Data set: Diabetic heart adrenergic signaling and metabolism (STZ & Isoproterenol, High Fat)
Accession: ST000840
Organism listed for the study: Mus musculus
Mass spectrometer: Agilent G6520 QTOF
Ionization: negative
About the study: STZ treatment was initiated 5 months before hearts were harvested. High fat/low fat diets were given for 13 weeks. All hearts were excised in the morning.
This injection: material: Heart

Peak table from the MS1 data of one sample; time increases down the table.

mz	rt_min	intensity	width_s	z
499.282	15.69	8.5e2	27	-
235.925	15.69	8.1e2	60	-
195.812	15.69	8.0e2	86	-
263.010	15.70	1.1e3	11	-
299.821	15.70	8.1e2	55	-
519.272	15.70	7.0e2	19	-
473.283	15.72	1.5e3	30	-
448.270	15.72	8.5e2	8	-
168.838	15.72	8.0e2	76	-
464.284	15.72	7.2e2	6	-
502.273	15.72	7.0e2	9	-
255.825	15.72	6.8e2	19	-
161.843	15.74	1.4e3	111	-
270.911	15.74	7.4e2	16	-
607.378	15.75	9.0e2	48	-
177.040	15.75	8.6e2	24	-
486.255	15.75	7.5e2	44	-
311.908	15.77	7.7e2	39	-
174.960	15.79	1.4e3	11	-
116.960	15.79	1.3e3	19	-
297.824	15.79	1.1e3	100	-
364.242	15.79	7.1e2	5	-
249.038	15.80	1.4e3	25	-
275.106	15.80	9.3e2	28	-
366.885	15.80	9.1e2	11	-
418.239	15.80	8.4e2	16	-
331.106	15.80	8.0e2	27	-
477.268	15.82	1.2e3	11	-
505.281	15.82	9.5e2	22	-
671.337	15.82	8.0e2	49	-
471.267	15.82	7.7e2	15	-
120.039	15.82	7.3e2	47	-
259.983	15.82	7.2e2	7	-
474.274	15.82	7.1e2	10	-
160.843	15.84	1.1e3	30	-
270.905	15.84	9.4e2	22	-
256.961	15.84	7.4e2	8	-
391.259	15.85	7.5e2	20	-
418.235	15.87	9.0e2	11	-
290.910	15.87	9.0e2	24	-
192.911	15.89	7.8e2	16	-
208.072	15.89	6.9e2	21	-
326.030	15.90	7.8e2	14	-
291.102	15.90	6.9e2	19	-
138.941	15.92	1.1e3	56	-
365.227	15.92	9.2e2	27	-
828.992	15.92	8.5e2	167	-
472.251	15.92	7.9e2	34	-
546.309	15.92	7.4e2	20	-
233.045	15.94	1.2e3	24	-
450.309	15.94	1.2e3	27	-
155.949	15.94	9.6e2	11	-
317.095	15.94	8.2e2	21	-
517.278	15.95	8.9e2	7	-
259.923	15.95	8.4e2	65	-
1159.995	15.95	8.2e2	23	-
476.333	15.97	1.4e3	40	-
540.055	15.97	1.3e3	43	-
248.973	15.97	9.1e2	31	-
177.036	15.97	7.2e2	16	-
327.021	15.99	1.5e3	8	-
336.896	15.99	1.1e3	10	-
432.265	15.99	1.1e3	13	-
361.191	15.99	7.7e2	59	-
500.275	15.99	6.9e2	11	-
441.135	16.00	1.5e3	72	-
475.294	16.00	1.0e3	11	-
255.237	16.00	9.3e2	9	-
347.213	16.00	8.9e2	30	-
938.005	16.02	1.7e3	426	-
141.017	16.02	8.6e2	22	-
673.363	16.04	1.0e3	22	-
474.272	16.04	7.4e2	26	-
275.221	16.05	1.6e3	99	-
448.272	16.05	1.1e3	9	-
250.986	16.05	9.8e2	9	-
691.977	16.05	8.7e2	241	-
529.291	16.05	7.8e2	16	-
619.344	16.05	6.9e2	29	-
312.908	16.07	1.1e3	29	-
195.036	16.07	8.1e2	7	-
499.281	16.07	7.4e2	5	-
347.093	16.09	1.3e3	27	-
195.908	16.09	9.0e2	26	-
326.026	16.09	8.7e2	6	-
460.238	16.09	7.2e2	8	-
327.025	16.10	1.4e3	15	-
250.980	16.10	1.0e3	9	-
473.280	16.12	1.5e3	51	-
249.039	16.12	1.4e3	63	-
176.898	16.12	1.1e3	18	-
177.039	16.12	7.4e2	14	-
317.097	16.12	7.3e2	10	-
388.134	16.14	1.0e3	108	-
492.332	16.14	7.6e2	11	-
405.162	16.14	7.1e2	9	-
263.007	16.15	1.0e3	47	-
172.832	16.15	9.7e2	22	-
490.294	16.17	1.1e3	36	-
582.370	16.17	9.2e2	78	-
